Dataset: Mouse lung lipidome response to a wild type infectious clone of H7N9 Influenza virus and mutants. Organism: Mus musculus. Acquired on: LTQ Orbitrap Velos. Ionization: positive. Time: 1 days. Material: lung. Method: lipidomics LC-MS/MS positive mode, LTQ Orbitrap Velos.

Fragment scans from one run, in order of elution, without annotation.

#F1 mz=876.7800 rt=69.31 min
strong (>30%): 859.864
medium (5-30%): 575.630 576.579 577.598 578.599 579.594 580.609 581.644 597.587 599.614 600.698 601.573 602.598 603.598 604.677 621.603 841.845
weak (<5%): 574.695 595.634 605.693 623.652 859.011

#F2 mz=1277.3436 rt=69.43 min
strong (>30%): 280.995 341.025 355.042 356.068 429.161 430.060 503.154 505.207
medium (5-30%): 268.053 282.090 283.047 325.058 326.925 342.061 343.020 357.126 415.129 431.083 504.234 577.076 1245.309 1261.285

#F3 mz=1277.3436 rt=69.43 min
strong (>30%): 280.996 340.993 354.998 356.113 429.137 430.065 503.101 504.098
medium (5-30%): 266.962 282.068 324.968 325.979 327.015 342.038 369.094 415.069 577.198 578.134 1021.945 1242.084 1244.349 1260.413

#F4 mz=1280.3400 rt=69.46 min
strong (>30%): 281.017 340.958 343.103 355.076 356.067 357.136 428.978 430.061 431.163 504.118
medium (5-30%): 267.028 282.090 283.104 326.936 342.066 358.159 432.104 503.073 505.142 506.164 1246.907 1247.511

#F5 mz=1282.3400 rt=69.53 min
strong (>30%): 281.042 281.969 283.016 284.054 327.009 340.959 342.988 355.122 356.117 357.024 358.065 359.164 429.134 430.074 431.186 432.199 433.184 505.197 506.197 1222.236 1249.506
medium (5-30%): 267.055

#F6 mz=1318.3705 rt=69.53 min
strong (>30%): 1100.584 1301.180 1302.248
medium (5-30%): 517.452 621.449 694.766 741.764 797.844 882.939 910.041 955.027 975.186 1061.773 1085.722 1163.092 1244.430 1260.056 1261.244 1262.390 1274.528 1289.198 1302.872

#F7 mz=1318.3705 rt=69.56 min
strong (>30%): 1150.254 1259.424 1300.371 1301.749
medium (5-30%): 340.321 741.770 867.903 909.925 1005.041 1062.016 1104.159 1157.844 1216.267 1217.659 1230.204 1237.409 1242.305 1258.375 1271.402 1272.345 1283.749 1286.022

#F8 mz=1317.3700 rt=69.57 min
strong (>30%): 1299.396
medium (5-30%): 413.501 495.173 742.973 786.797 799.650 883.016 894.786 1004.438 1036.885 1064.563 1105.200 1125.121 1136.106 1234.330 1245.226 1257.328 1281.328 1282.113 1298.140 1300.143 1301.550

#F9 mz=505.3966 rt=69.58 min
strong (>30%): 487.494
medium (5-30%): 223.195 281.190 282.120 283.156 403.435 413.371 417.330 429.351 431.527 444.713 445.536 446.682 447.474 460.477 469.509 486.658 488.412 489.254 497.253
weak (<5%): 389.466 405.375

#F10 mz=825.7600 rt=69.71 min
strong (>30%): 525.511 550.548 551.549 552.531 579.596 580.558
medium (5-30%): 523.519 524.503 526.503 549.546 553.560 554.566 577.564 578.584 807.810 808.819

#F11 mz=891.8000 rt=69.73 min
strong (>30%): 591.552 592.646 609.587 611.546 621.535 623.521 635.695 874.847
medium (5-30%): 552.595 575.612 576.677 578.684 587.584 597.669 604.479 612.641 613.567 618.637 620.634 831.901 873.165 873.960

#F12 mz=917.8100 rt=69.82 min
strong (>30%): 577.642 601.622 604.605 617.602 618.648 620.602 635.511 899.131 899.887 900.924
medium (5-30%): 549.612 575.690 578.715 602.681 619.691 637.575 660.619 661.596 662.705 857.902 875.945 882.923

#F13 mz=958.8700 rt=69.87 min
strong (>30%): 576.718 579.550 941.031 941.880
medium (5-30%): 550.570 575.647 578.705 603.791 618.323 631.745 632.646 639.979 654.670 674.629 676.805 701.955 702.815 895.945 899.005 913.985 917.118 923.981

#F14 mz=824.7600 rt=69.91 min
strong (>30%): 524.508 550.530 551.540 553.551 578.573 579.560
medium (5-30%): 523.528 525.515 549.554 552.541 577.592 807.811
weak (<5%): 522.562

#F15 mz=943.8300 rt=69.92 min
strong (>30%): 661.600 687.630 925.985
medium (5-30%): 575.673 576.722 577.682 578.604 601.736 602.696 604.536 614.814 615.711 623.646 637.686 663.686 686.584 811.834 881.105 883.874 884.976 901.913 908.666

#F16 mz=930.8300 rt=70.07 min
strong (>30%): 913.950 930.825
medium (5-30%): 578.559 600.658 602.609 625.610 626.639 631.622 645.647 646.647 674.701 912.940
weak (<5%): 338.401 576.568 605.477 628.613 629.831 632.684 633.670 648.601 650.543 673.636

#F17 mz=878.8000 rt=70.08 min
strong (>30%): 577.562 578.591 579.614 580.613 603.643 604.610 605.623 861.852
medium (5-30%): 575.573 576.602 581.603 597.655 599.516 601.589 602.647 606.646 623.580 843.800 860.982
weak (<5%): 607.679

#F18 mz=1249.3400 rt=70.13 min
strong (>30%): 797.012 1070.194 1101.854 1133.564 1144.983 1187.383 1231.320 1232.306 1247.159
medium (5-30%): 417.485 740.734 1033.047 1041.547 1084.340 1162.288 1173.093 1189.346 1195.223

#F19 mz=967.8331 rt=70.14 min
strong (>30%): 950.069 951.013
medium (5-30%): 601.655 603.671 668.731 687.734 711.728 904.984 907.950 909.984 920.417 922.554 932.051
weak (<5%): 563.926 616.746 666.717 867.626 891.985 898.315 926.160 932.986 935.978

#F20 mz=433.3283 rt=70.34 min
strong (>30%): 127.064 141.031 275.053 289.137
medium (5-30%): 85.096 99.081 148.959 293.142 307.121 320.874 322.891 415.428
weak (<5%): 209.024 319.059 373.302 414.407 416.289 424.875

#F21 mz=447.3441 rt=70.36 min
strong (>30%): 141.081 289.092 307.174
medium (5-30%): 85.104 99.077 148.961

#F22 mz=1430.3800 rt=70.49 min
strong (>30%): 327.261 357.125 505.234 577.627 851.721 925.843 1184.081 1411.967 1412.757
medium (5-30%): 502.876

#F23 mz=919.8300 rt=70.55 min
strong (>30%): 604.670 618.710 619.685 620.741 623.585 637.659 639.620 663.755 901.859 902.872
medium (5-30%): 552.543 575.634 578.690 592.724 606.708 621.724 625.652 635.648 649.660 856.989 859.865 885.009

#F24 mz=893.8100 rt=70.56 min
strong (>30%): 577.564 578.764 591.673 594.647 609.617 611.659 613.652 620.702 623.577 625.626 637.703 875.017 875.706
medium (5-30%): 573.590 587.667 589.607 592.570 593.656 597.629 833.715 858.973 877.138

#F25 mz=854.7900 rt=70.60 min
strong (>30%): 553.545 554.597 579.583 580.591 581.570
medium (5-30%): 551.511 552.593 555.597 573.528 577.612 578.612 599.541 837.804
weak (<5%): 582.523 583.436 609.747 836.825

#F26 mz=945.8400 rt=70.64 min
strong (>30%): 577.637 578.605 603.637 604.653 663.705 689.746 927.916 928.964
medium (5-30%): 291.281 351.316 602.734 630.681 662.694 672.639 673.478 801.829 882.758 885.864 900.773 902.046 904.000 910.010

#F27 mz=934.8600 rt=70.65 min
strong (>30%): 591.655 619.574 633.623 635.572 652.617 916.898 917.958
medium (5-30%): 311.257 577.776 589.632 593.647 601.674 603.587 615.563 617.662 624.632 649.779 650.712 651.854 853.863 871.900 899.859

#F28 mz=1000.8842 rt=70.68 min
strong (>30%): 982.956
medium (5-30%): 417.440 578.568 603.657 604.717 605.731 606.985 686.716 704.742 717.617 727.856 748.753 838.709 839.885 882.065 885.394 924.790 939.006 941.085 956.148 983.980 984.964

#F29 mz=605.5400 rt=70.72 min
strong (>30%): 265.317 266.269
medium (5-30%): 135.123 149.159 151.167 163.189 165.179 247.299 248.278 267.268 321.334 322.308 323.310 339.342 340.332 341.328 530.589 531.574 548.595
weak (<5%): 136.148 137.157 320.307

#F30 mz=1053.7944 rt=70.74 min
strong (>30%): 1035.210 1036.097
medium (5-30%): 707.578 880.069 907.893 940.011 965.980 992.559 994.088 994.989 997.486 1007.132 1008.237 1010.268 1017.045 1018.125 1024.141 1025.420 1037.181
weak (<5%): 355.124 753.652 841.806

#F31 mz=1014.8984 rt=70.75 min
strong (>30%): 970.087 997.101 998.099
medium (5-30%): 604.650 632.683 681.651 749.479 758.881 799.093 934.066 951.985 954.827 956.590 961.947 978.962 982.885 996.246
weak (<5%): 381.254 580.419 599.573 732.679 917.040

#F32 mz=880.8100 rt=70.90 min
strong (>30%): 577.630 578.649 579.618 580.608 581.636 605.645 606.650 607.631
medium (5-30%): 576.639 582.623 583.637 597.594 599.663 601.677 604.660 608.707 609.656 625.651 863.123 864.009
weak (<5%): 575.734 603.812

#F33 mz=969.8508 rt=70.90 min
strong (>30%): 952.146 953.020
medium (5-30%): 655.752 672.672 909.943
weak (<5%): 577.642 578.696 579.564 603.678 607.530 653.793 654.744 670.827 671.498 685.701 695.873 699.572 713.639 868.187 908.111 911.788 934.080

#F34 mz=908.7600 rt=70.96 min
strong (>30%): 623.650 625.646 626.616 627.650
medium (5-30%): 601.674 603.635 604.730 624.651 628.648 651.604
weak (<5%): 597.645 599.732 602.705 605.675 652.643

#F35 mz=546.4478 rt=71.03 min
strong (>30%): 447.328 528.498 529.415
medium (5-30%): 488.148 527.570
weak (<5%): 231.208 377.321 401.415 405.357 433.468 434.456 448.491 465.390 476.465 486.447 501.435 509.724 511.119

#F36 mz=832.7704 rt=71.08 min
strong (>30%): 184.072
medium (5-30%): 100.112 149.044 185.075 186.077 221.084 285.008 299.060 355.068
weak (<5%): 101.132 113.106 118.155 152.141 225.042 281.050 302.837 414.230 415.034 417.478 615.280 618.519 691.654

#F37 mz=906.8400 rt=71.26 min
strong (>30%): 604.668 605.687 606.627 607.593
medium (5-30%): 577.627 578.630 579.627 603.699 631.628 632.643 633.639 888.901 889.911
weak (<5%): 608.722

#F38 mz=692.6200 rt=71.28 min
strong (>30%): 369.379 370.372 371.381 674.675 675.681
medium (5-30%): 505.443 549.594 551.750 577.667 629.739 632.687 634.394 647.699 656.815 657.760 673.779
weak (<5%): 244.245 493.796 562.661 575.608 618.018 635.729

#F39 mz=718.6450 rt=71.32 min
strong (>30%): 184.034 700.729
medium (5-30%): 369.388 478.475 575.594 577.679 620.646 654.876 658.812 660.393 682.713 690.927 699.858 701.724
weak (<5%): 393.723 462.366 550.792 603.647 647.970 672.621 674.905 681.901

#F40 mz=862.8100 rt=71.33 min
strong (>30%): 563.638 577.595 578.577 579.590 580.582 605.629 606.599
medium (5-30%): 561.593 565.651 575.632 589.573 591.594 603.528 844.853 845.893
weak (<5%): 535.545 537.579 551.624 552.612 564.647 617.715 827.744

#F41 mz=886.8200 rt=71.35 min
strong (>30%): 600.622 601.576 602.603 603.607 628.654 629.633
medium (5-30%): 578.667 579.616 580.672 587.680 589.629 599.590 604.605 606.712 607.634 627.719 630.622 868.182 868.977 869.901
weak (<5%): 577.649 581.705

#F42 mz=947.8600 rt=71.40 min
strong (>30%): 350.425 603.697 604.647 605.775 606.744 619.771 620.588 648.819 651.870 665.931 667.682 677.585 691.762 885.009 887.974 930.071 931.025
medium (5-30%): 298.236 339.394 602.629 662.950 903.071

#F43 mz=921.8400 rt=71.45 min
strong (>30%): 578.613 606.658 619.660 620.694 622.691 903.835 904.918
medium (5-30%): 576.741 577.712 583.735 592.610 593.659 594.697 601.737 602.545 605.617 608.687 621.727 648.718 858.783 876.899 886.890

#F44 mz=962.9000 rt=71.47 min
strong (>30%): 927.953 945.106 945.962
medium (5-30%): 603.563 605.712 619.559 623.756 624.638 625.618 631.662 635.656 645.715 652.706 678.735 679.709 680.658 682.776 706.710 882.007 899.941 902.908 928.900

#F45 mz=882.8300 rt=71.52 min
strong (>30%): 579.611 580.645 581.617 582.614 583.640 599.599 607.668 608.673 609.713
medium (5-30%): 577.722 578.631 601.598 605.658 606.639 627.617 865.051 865.999
weak (<5%): 553.647 554.599 600.625 626.725

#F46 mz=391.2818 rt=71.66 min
strong (>30%): 148.989 279.143
medium (5-30%): 71.083 113.087 167.020 261.033 373.380
weak (<5%): 233.096

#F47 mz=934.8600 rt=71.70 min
strong (>30%): 605.652 606.632 632.771 633.675 634.776 635.702 916.971 917.941
medium (5-30%): 311.380 602.738 603.708 604.593 607.730 608.764 619.622 621.621 630.793 631.667 636.645 637.711 661.789 899.996

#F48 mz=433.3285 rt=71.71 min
strong (>30%): 127.103 141.118 275.141 289.112 293.188
medium (5-30%): 99.138 149.014 273.942 307.207 320.971 322.940 415.457
weak (<5%): 167.138 208.967 318.978 375.409 414.462 416.366

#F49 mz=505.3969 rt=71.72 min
strong (>30%): 487.478
medium (5-30%): 283.120 417.440 421.279 429.314 431.388 445.481 447.260 459.529 460.453 463.501 469.424 486.517 488.404 489.508 497.206
weak (<5%): 163.201 281.222 361.389 375.329 389.314 442.543

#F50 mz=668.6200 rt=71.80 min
strong (>30%): 369.361 370.360 371.384 650.541
medium (5-30%): 283.301 311.354 538.341 605.594 608.529 610.554 623.473 633.592 651.515
weak (<5%): 368.359 415.163 523.642 569.508 577.566 587.677 592.504 594.669 612.389

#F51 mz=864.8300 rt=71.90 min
strong (>30%): 537.533 563.594 565.610 577.658 591.595 847.902
medium (5-30%): 549.651 551.665 564.624 579.633 590.678 593.651 605.695 619.598 805.695 846.832
weak (<5%): 578.656 583.646 589.686 609.644 829.888 846.072

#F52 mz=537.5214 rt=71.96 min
strong (>30%): 281.216 504.148 520.014
medium (5-30%): 127.164 141.110 155.141 169.217 225.285 263.206 282.139 297.367 521.218
weak (<5%): 137.115 239.266 299.252 477.654 479.379 481.310 491.550 501.489 503.196 505.321

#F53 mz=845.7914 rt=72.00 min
strong (>30%): 563.635 589.638
medium (5-30%): 184.042 321.303 577.596 603.633 828.031 828.870
weak (<5%): 281.244 561.706 571.621 574.643 590.560 827.272

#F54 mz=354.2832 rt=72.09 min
strong (>30%): 103.090 175.076
medium (5-30%): 336.409 337.251
weak (<5%): 335.328

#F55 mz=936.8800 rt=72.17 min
strong (>30%): 606.662 607.642 608.636 609.793 633.679 634.690 635.677 636.705 637.700 919.975
medium (5-30%): 579.598 580.677 581.739 604.630 605.659 621.640 632.653 638.694 661.806 662.819 663.719 918.865

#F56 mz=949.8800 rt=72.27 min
strong (>30%): 650.674 931.970 932.929
medium (5-30%): 345.359 527.572 591.624 593.628 603.717 604.662 605.626 611.653 615.674 622.609 633.681 647.763 648.635 649.683 667.712 669.781 693.631 889.589 914.043

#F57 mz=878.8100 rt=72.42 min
strong (>30%): 577.635 579.628 605.661
medium (5-30%): 578.628 604.667 861.913
weak (<5%): 576.713 580.648 603.633 606.599 607.654 861.090

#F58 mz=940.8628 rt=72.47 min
strong (>30%): 923.070
medium (5-30%): 264.283 572.858 614.843 627.900 628.687 655.727 656.643 880.868 881.925 883.042 885.104 894.932 897.509 899.092 905.145 906.062 909.038 922.135 923.969
weak (<5%): 600.684 663.723

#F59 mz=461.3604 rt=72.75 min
strong (>30%): 99.082 141.034 155.098 289.123 303.094 307.142 321.214
medium (5-30%): 85.099 113.152 148.968 288.240 443.306
weak (<5%): 97.113 167.010 269.191 387.358 403.356 405.288 425.353 444.215

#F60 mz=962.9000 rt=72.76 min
strong (>30%): 578.631 579.608 661.732 662.709 663.714 688.733 689.721 945.936
medium (5-30%): 577.621 603.666 604.753 605.638 606.645 607.682 632.684 633.716 634.703 635.685 659.725 660.709 687.757 927.919

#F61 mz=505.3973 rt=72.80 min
strong (>30%): 487.518 488.374
medium (5-30%): 222.190 281.147 375.301 417.392 445.541 447.233 459.508 460.372 462.982 469.487 486.579
weak (<5%): 122.998 163.123 181.107 195.140 253.170 283.149 332.266 389.324 405.386

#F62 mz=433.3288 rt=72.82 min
strong (>30%): 127.091 141.093 275.102 289.141
medium (5-30%): 99.091 148.970 293.201 307.207 320.959 322.958 415.379
weak (<5%): 166.997 210.899 275.767 303.265 318.928 370.305 375.263 414.489 416.375

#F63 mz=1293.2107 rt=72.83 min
strong (>30%): 1039.996 1041.913 1042.985 1232.389 1234.301 1275.332 1276.437 1277.466
medium (5-30%): 967.756 990.004 1025.830 1081.953 1083.019 1091.228 1109.914 1220.360 1224.154 1231.579 1235.760 1238.630 1257.199 1258.311
